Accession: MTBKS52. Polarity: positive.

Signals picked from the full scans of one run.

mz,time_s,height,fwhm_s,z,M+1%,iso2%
491.174,836,2.0e1,4,-,-,-
633.416,836,2.0e1,4,1,53,-
101.068,837,1.7e1,3,-,-,-
145.957,837,2.3e1,9,-,-,-
417.238,838,5.6e1,12,-,-,-
186.977,838,3.2e1,6,-,-,-
110.017,838,1.6e1,11,-,-,-
186.983,840,2.9e1,9,-,-,-
578.188,840,1.8e1,6,-,-,-
141.982,840,3.6e1,9,-,-,-
245.228,840,2.1e1,4,-,-,-
100.011,840,1.9e1,20,-,-,-
263.237,841,6.7e1,3,-,-,-
355.283,841,4.1e1,10,1,23,-
615.404,841,1.9e1,4,-,-,-
241.887,841,1.8e1,5,-,-,-
352.321,841,4.2e1,2,-,-,-
165.987,841,1.8e1,8,-,-,-
491.162,841,1.6e1,7,-,-,-
142.990,842,1.6e1,12,-,-,-
270.092,844,5.3e1,6,-,-,-
600.418,844,3.3e1,8,-,-,-
599.408,844,3.6e1,11,-,-,-
540.188,844,3.0e1,4,-,-,-
374.305,845,3.7e1,8,-,-,-
600.407,845,3.2e1,5,-,-,-
457.228,845,2.4e1,4,-,-,-
143.963,845,4.4e1,9,-,-,-
261.222,845,3.2e1,6,-,-,-
617.417,845,2.5e1,8,-,-,-
353.320,845,2.0e1,6,-,-,-
263.237,846,7.1e1,11,-,-,-
143.960,846,4.9e1,14,-,-,-
338.275,846,2.6e1,6,-,-,-
338.152,846,1.9e1,5,-,-,-
115.966,846,2.6e1,9,-,-,-
332.145,846,1.7e1,5,-,-,-
245.883,847,2.0e1,6,-,-,-
141.980,848,4.1e1,5,-,-,-
498.319,849,3.0e1,4,-,-,-
336.155,849,3.6e1,4,-,-,-
965.518,849,1.7e1,5,-,-,-
312.259,850,3.4e1,7,-,-,-
578.188,850,1.7e1,5,-,-,-
625.818,851,1.8e1,4,-,-,-
352.320,851,6.7e1,10,-,-,-
333.149,851,2.6e1,7,-,-,-
271.088,852,5.7e1,11,-,-,-
742.507,852,3.1e1,7,-,-,-
335.256,852,5.9e1,10,-,-,-
707.410,852,2.3e1,4,-,-,-
335.261,853,4.8e1,12,-,-,-
756.523,853,3.4e1,8,1,62,-
667.388,853,2.2e1,4,-,-,-
1045.625,853,2.0e1,9,-,-,-
625.827,853,2.0e1,2,-,-,-
385.186,853,5.3e1,5,-,-,-
693.446,853,4.4e1,8,-,-,-
417.238,853,3.1e1,7,-,-,-
813.398,853,2.8e1,10,-,-,-
717.412,853,2.4e1,9,-,-,-
739.925,853,2.3e1,5,2,134,-
101.071,853,1.9e1,14,-,-,-
264.248,853,1.8e1,5,-,-,-
355.277,854,4.5e1,6,-,-,-
355.284,854,4.1e1,14,-,-,-
271.188,854,3.5e1,9,-,-,-
498.309,854,2.5e1,9,-,-,-
627.345,854,2.1e1,9,-,-,-
626.335,854,2.1e1,5,-,-,-
631.404,854,2.0e1,4,-,-,-
284.914,854,1.9e1,10,-,-,-
243.884,855,4.1e1,22,-,-,-
625.322,855,3.4e1,3,-,-,-
457.238,855,1.9e1,4,-,-,-
615.406,855,7.1e1,5,-,-,-
270.092,855,5.2e1,4,-,-,-
384.690,855,4.3e1,4,-,-,-
673.418,855,4.2e1,3,-,-,-
142.989,855,2.5e1,4,-,-,-
649.401,855,2.4e1,4,-,-,-
383.262,856,3.1e1,7,-,-,-
713.463,856,2.6e1,7,-,-,-
815.395,856,2.1e1,12,-,-,-
618.416,856,6.3e1,7,-,-,-
573.389,856,4.4e1,8,1,56,-
581.392,856,3.0e1,10,-,-,-
598.407,856,2.5e1,6,-,-,-
101.069,856,2.0e1,6,-,-,-
270.599,856,1.7e1,5,-,-,-
290.609,856,1.7e1,6,-,-,-
767.385,857,2.8e1,7,-,-,-
385.686,857,2.1e1,4,-,-,-
597.392,857,2.6e1,10,-,-,-
574.403,857,1.7e1,5,-,-,-
672.426,858,3.6e1,8,-,-,-
433.241,858,3.3e1,8,-,-,-
673.426,858,3.2e1,3,-,-,-
694.455,858,2.1e1,4,-,-,-
606.601,858,1.8e1,4,-,-,-
540.200,858,3.0e1,6,-,-,-
457.232,859,1.9e1,10,-,-,-
263.236,859,5.8e1,4,-,-,-
186.980,859,3.3e1,12,-,-,-
145.957,859,2.6e1,8,-,-,-
635.434,859,1.7e1,5,-,-,-
312.261,860,2.6e1,6,-,-,-
485.298,860,2.2e1,7,-,-,-
542.194,860,2.0e1,8,-,-,-
141.983,860,4.2e1,18,-,-,-
182.962,860,3.3e1,16,-,-,-
417.239,862,2.1e1,5,-,-,-
673.415,862,2.1e1,4,-,-,-
100.011,862,1.9e1,8,-,-,-
449.256,862,3.4e1,6,-,-,-
355.290,863,2.5e1,3,-,-,-
284.910,863,2.3e1,10,-,-,-
142.992,863,2.2e1,4,-,-,-
543.200,864,2.6e1,3,-,-,-
540.183,864,2.5e1,4,-,-,-
110.021,864,2.0e1,3,-,-,-
165.990,864,1.7e1,9,-,-,-
467.273,865,4.9e1,23,-,-,-
186.984,865,3.7e1,4,-,-,-
112.516,865,3.4e1,49,-,-,-
165.994,865,2.1e1,4,-,-,-
270.096,866,6.7e1,38,-,-,-
145.954,866,2.7e1,4,-,-,-
223.988,866,2.7e1,5,-,-,-
596.614,866,1.8e1,4,-,-,-
540.199,867,3.0e1,9,-,-,-
542.204,867,2.6e1,8,-,-,-
527.223,867,1.6e1,4,-,-,-
578.199,868,1.6e1,4,-,-,-
449.262,868,4.5e1,15,-,-,-
314.277,868,4.3e1,14,-,-,-
543.190,868,3.1e1,8,-,-,-
145.959,869,2.7e1,11,-,-,-
312.259,870,2.6e1,4,-,-,-
142.993,870,2.3e1,11,-,-,-
101.070,871,2.1e1,8,-,-,-
508.268,871,3.2e1,3,-,-,-
115.965,871,3.1e1,30,-,-,-
542.196,872,2.7e1,7,-,-,-
337.274,872,2.6e1,6,-,-,-
284.913,872,2.1e1,6,-,-,-
510.498,872,1.8e1,4,-,-,-
182.964,873,3.6e1,12,-,-,-
763.456,873,3.0e1,8,-,-,-
536.506,873,1.7e1,6,-,-,-
245.884,874,2.4e1,7,-,-,-
506.461,874,1.8e1,7,-,-,-
508.275,874,2.4e1,5,-,-,-
554.557,874,1.9e1,5,-,-,-
566.566,874,1.7e1,8,-,-,-
290.610,875,2.3e1,28,-,-,-
497.317,875,1.7e1,5,-,-,-
594.600,875,1.9e1,6,-,-,-
186.981,876,3.4e1,4,-,-,-
578.563,876,1.7e1,7,-,-,-
494.462,876,1.8e1,4,-,-,-
480.446,877,2.3e1,4,-,-,-
291.609,877,1.7e1,10,-,-,-
271.095,877,3.8e1,11,-,-,-
673.426,877,2.6e1,3,-,-,-
641.130,877,1.9e1,4,-,-,-
485.281,878,2.7e1,4,-,-,-
578.553,878,2.2e1,6,-,-,-
632.612,878,1.6e1,6,-,-,-
733.440,878,5.0e1,11,-,-,-
606.594,878,2.6e1,4,-,-,-
660.301,879,4.6e1,4,-,-,-
682.360,879,3.2e1,4,-,-,-
552.548,879,1.8e1,11,1,54,-
608.617,879,1.8e1,7,-,-,-
367.619,879,1.7e1,4,-,-,-
142.987,879,1.7e1,8,-,-,-
654.332,880,5.0e1,7,-,-,-
284.908,880,2.4e1,5,-,-,-
257.268,880,2.8e1,4,-,-,-
540.192,880,2.8e1,6,-,-,-
691.454,880,2.4e1,3,-,-,-
466.431,880,2.0e1,3,-,-,-
497.307,881,4.5e1,9,1,40,-
547.399,881,3.0e1,8,-,-,-
245.882,881,2.6e1,5,-,-,-
522.498,881,2.3e1,3,-,-,-
534.494,881,2.1e1,9,-,-,-
496.488,881,1.7e1,7,-,-,-
184.988,882,6.0e1,6,-,-,-
383.185,882,4.1e1,10,-,-,-
314.279,882,3.7e1,10,-,-,-
564.550,882,2.4e1,3,-,-,-
566.561,882,1.9e1,5,-,-,-
727.473,882,3.9e1,6,-,-,-
518.477,882,2.2e1,3,-,-,-
705.378,882,2.1e1,4,-,-,-
497.314,883,3.5e1,4,-,-,-
542.196,883,2.7e1,12,-,-,-
384.180,883,2.3e1,8,-,-,-
568.575,883,2.0e1,9,-,-,-
743.442,883,2.0e1,2,1,64,-
618.593,883,1.7e1,5,-,-,-
638.655,883,1.7e1,4,-,-,-
223.993,883,1.8e1,5,-,-,-
448.251,884,7.1e1,6,-,-,-
466.266,884,6.7e1,9,-,-,-
337.277,884,2.3e1,7,-,-,-
633.427,884,1.6e1,6,-,-,-
467.270,884,5.3e1,3,-,-,-
673.432,884,4.9e1,10,-,-,-
574.530,884,1.7e1,5,-,-,-
709.098,884,1.6e1,5,-,-,-
485.289,885,3.6e1,31,-,-,-
580.577,885,2.2e1,11,-,-,-
144.988,885,2.1e1,4,-,-,-
506.255,885,4.8e1,48,-,-,-
691.442,885,3.2e1,5,-,-,-
354.337,885,2.4e1,6,-,-,-
564.539,885,2.1e1,5,-,-,-
466.448,885,2.0e1,5,-,-,-
546.507,885,1.8e1,5,-,-,-
685.117,886,1.8e1,4,-,-,-
271.093,886,3.9e1,24,-,-,-
743.426,886,3.1e1,6,-,-,-
967.552,886,1.6e1,6,-,-,-
143.961,887,6.4e1,37,-,-,-
270.095,887,6.1e1,19,-,-,-
140.996,887,4.5e1,38,-,-,-
540.187,887,3.2e1,6,-,-,-
620.613,887,2.5e1,10,-,-,-
509.425,887,2.3e1,4,-,-,-
606.593,887,2.1e1,5,-,-,-
608.607,887,2.4e1,5,-,-,-
648.643,887,1.9e1,8,-,-,-
480.452,887,1.9e1,9,-,-,-
182.965,888,3.5e1,15,-,-,-
223.988,888,2.0e1,5,-,-,-
466.258,888,5.7e1,11,-,-,-
101.069,888,2.6e1,16,-,-,-
548.521,888,2.3e1,2,-,-,-
610.619,888,2.3e1,10,-,-,-
494.467,888,2.2e1,10,-,-,-
733.426,888,2.2e1,4,-,-,-
560.520,888,1.6e1,9,-,-,-
448.256,889,6.3e1,4,-,-,-
302.978,889,4.3e1,17,-,-,-
245.879,889,3.3e1,8,-,-,-
566.567,889,2.8e1,8,-,-,-
283.284,889,5.7e1,9,-,-,-
634.626,889,2.9e1,4,-,-,-
873.515,889,2.0e1,6,-,-,-
483.265,890,2.8e1,8,-,-,-
580.585,890,2.7e1,8,-,-,-
506.470,890,2.3e1,4,-,-,-
580.574,890,2.6e1,5,-,-,-
532.485,890,2.3e1,14,-,-,-
638.656,890,1.9e1,7,-,-,-
283.278,891,4.8e1,12,-,-,-
314.275,891,3.4e1,9,-,-,-
520.485,891,2.6e1,9,-,-,-
527.235,891,2.5e1,12,-,-,-
582.565,891,2.4e1,3,-,-,-
624.642,891,2.1e1,4,-,-,-
552.537,891,1.9e1,4,-,-,-
304.977,891,2.1e1,7,-,-,-
534.502,892,2.7e1,8,-,-,-
142.988,892,2.7e1,5,-,-,-
622.625,892,2.6e1,10,-,-,-
223.983,892,2.4e1,6,-,-,-
546.496,893,2.2e1,10,-,-,-
604.575,893,2.2e1,9,-,-,-
619.589,893,1.6e1,8,-,-,-
566.553,893,3.0e1,5,-,-,-
578.197,893,1.9e1,11,-,-,-
457.220,893,1.8e1,5,-,-,-
538.533,894,3.0e1,8,-,-,-
639.144,894,2.3e1,5,-,-,-
482.471,894,2.2e1,9,-,-,-
540.558,894,2.0e1,7,-,-,-
553.554,894,1.6e1,6,-,-,-
536.523,894,3.1e1,7,-,-,-
767.448,894,2.8e1,13,1,61,-
634.624,894,2.3e1,3,-,-,-
602.564,895,2.3e1,9,-,-,-
687.124,895,2.1e1,15,-,-,-
256.915,895,1.7e1,5,-,-,-
606.592,896,3.1e1,7,-,-,-
581.576,896,1.8e1,4,-,-,-
312.258,896,1.8e1,9,-,-,-
600.417,896,2.6e1,5,-,-,-
632.617,896,2.5e1,5,-,-,-
595.603,896,1.7e1,3,-,-,-
508.267,897,3.6e1,3,-,-,-
115.964,897,3.6e1,3,-,-,-
552.551,897,3.4e1,4,-,-,-
241.889,897,2.0e1,4,-,-,-
564.544,897,3.5e1,5,-,-,-
263.235,897,3.1e1,4,-,-,-
336.321,897,3.1e1,8,-,-,-
223.988,897,3.0e1,6,-,-,-
767.456,897,2.6e1,8,-,-,-
616.583,897,2.3e1,4,-,-,-
291.607,897,2.2e1,8,-,-,-
642.459,897,1.9e1,7,-,-,-
496.487,898,3.5e1,7,-,-,-
618.590,898,2.9e1,9,-,-,-
534.507,898,2.8e1,7,-,-,-
377.314,898,2.3e1,2,-,-,-
484.481,898,2.0e1,5,-,-,-
614.568,898,1.7e1,2,-,-,-
506.262,898,6.4e1,6,-,-,-
336.327,898,3.6e1,8,-,-,-
510.497,898,3.2e1,14,-,-,-
165.994,898,3.2e1,9,-,-,-
537.522,898,1.9e1,3,-,-,-
605.577,898,1.8e1,7,-,-,-
525.516,898,1.6e1,10,-,-,-
311.257,899,6.9e1,17,-,-,-
186.981,899,4.8e1,9,-,-,-
314.280,899,4.2e1,16,-,-,-
223.986,899,3.6e1,8,-,-,-
522.503,899,3.4e1,3,-,-,-
989.518,899,2.1e1,4,-,-,-
453.789,899,1.7e1,5,-,-,-
829.502,899,5.3e1,8,-,-,-
245.880,899,3.9e1,7,-,-,-
636.639,899,2.7e1,7,-,-,-
628.575,899,1.6e1,4,-,-,-
354.337,900,5.2e1,10,-,-,-
115.967,900,4.9e1,3,-,-,-
542.191,900,3.0e1,3,-,-,-
376.317,900,7.1e1,10,1,27,-
508.480,900,3.3e1,5,-,-,-
638.668,900,2.2e1,5,-,-,-
468.460,900,1.7e1,7,-,-,-
558.494,900,1.7e1,8,-,-,-
987.524,900,1.7e1,6,-,-,-
552.539,901,3.6e1,3,-,-,-
566.559,901,3.6e1,8,-,-,-
466.441,901,2.0e1,4,-,-,-
649.635,901,2.0e1,3,-,-,-
672.617,901,1.9e1,3,-,-,-
457.235,901,1.9e1,3,-,-,-
778.548,901,1.7e1,7,-,-,-
429.261,901,1.6e1,7,-,-,-
634.618,901,2.7e1,7,-,-,-
494.463,901,2.3e1,5,-,-,-
146.980,901,1.7e1,3,-,-,-
620.608,902,3.3e1,4,-,-,-
580.572,902,3.1e1,5,-,-,-
582.598,902,2.4e1,8,-,-,-
466.263,902,5.5e1,26,-,-,-
590.566,902,2.6e1,3,-,-,-
646.619,902,2.5e1,7,-,-,-
715.185,902,2.3e1,3,-,-,-
581.571,902,2.2e1,3,-,-,-
735.468,903,6.9e1,8,1,49,-
687.124,903,2.0e1,4,-,-,-
621.623,903,1.7e1,7,-,-,-
618.596,903,3.2e1,7,-,-,-
592.565,904,4.3e1,5,-,-,-
165.989,904,3.9e1,9,-,-,-
520.485,904,2.8e1,4,-,-,-
619.597,904,2.2e1,5,-,-,-
110.019,904,1.6e1,17,-,-,-
115.966,904,6.2e1,31,-,-,-
182.963,904,5.2e1,8,1,18,-
658.619,904,2.4e1,12,-,-,-
630.596,904,2.3e1,15,-,-,-
614.557,904,2.3e1,5,-,-,-
537.523,904,2.1e1,3,-,-,-
579.562,904,2.0e1,13,-,-,-
600.541,904,1.8e1,6,-,-,-
824.559,904,1.7e1,3,-,-,-
468.454,904,1.7e1,4,-,-,-
632.608,905,3.5e1,13,-,-,-
975.559,905,3.4e1,10,-,-,-
532.490,905,2.7e1,5,-,-,-
603.556,905,2.3e1,5,-,-,-
492.456,905,2.2e1,7,-,-,-
614.568,905,2.0e1,6,-,-,-
483.270,905,2.0e1,5,-,-,-
589.552,905,1.8e1,4,-,-,-
633.603,905,1.6e1,6,-,-,-
448.250,905,5.8e1,18,-,-,-
467.272,905,3.4e1,9,-,-,-
559.389,905,3.1e1,6,-,-,-
532.480,905,2.4e1,5,-,-,-
291.265,905,2.4e1,5,-,-,-
709.112,905,1.8e1,5,-,-,-
535.503,905,1.8e1,6,-,-,-
165.993,906,4.7e1,10,-,-,-
560.518,906,3.5e1,12,-,-,-
634.631,906,2.5e1,4,-,-,-
690.691,906,2.2e1,4,-,-,-
537.192,906,2.2e1,8,-,-,-
495.479,906,2.0e1,6,-,-,-
637.640,906,1.7e1,8,-,-,-
566.569,906,4.2e1,3,-,-,-
